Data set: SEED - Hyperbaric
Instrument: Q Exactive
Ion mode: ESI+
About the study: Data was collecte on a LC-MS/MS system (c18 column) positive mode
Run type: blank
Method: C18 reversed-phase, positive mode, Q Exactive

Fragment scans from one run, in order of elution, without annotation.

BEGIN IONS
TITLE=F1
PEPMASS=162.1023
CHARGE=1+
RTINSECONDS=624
162.1022 100
117.9799 7
122.0715 6
116.0532 5
82.9977 3
88.0397 3
116.9708 3
68.8786 3
END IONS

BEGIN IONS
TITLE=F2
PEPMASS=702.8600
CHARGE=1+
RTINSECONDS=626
226.9516 100
158.9640 55
90.9765 52
362.9251 16
89.0595 8
662.3621 5
133.0857 5
307.9133 4
211.8914 4
END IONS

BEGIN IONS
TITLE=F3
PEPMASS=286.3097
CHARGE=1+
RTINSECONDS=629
286.3103 100
82.9450 25
90.9767 6
268.3017 6
109.9544 5
62.0604 5
115.8697 5
END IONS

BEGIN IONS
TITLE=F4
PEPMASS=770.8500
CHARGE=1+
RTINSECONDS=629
226.9517 100
90.9767 49
158.9641 44
362.9254 5
END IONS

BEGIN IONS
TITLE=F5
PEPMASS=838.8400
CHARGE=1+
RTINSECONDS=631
226.9518 100
158.9643 54
90.9765 44
362.9267 11
430.9153 9
730.8441 6
294.9372 6
273.8819 5
368.2505 5
96.9697 5
END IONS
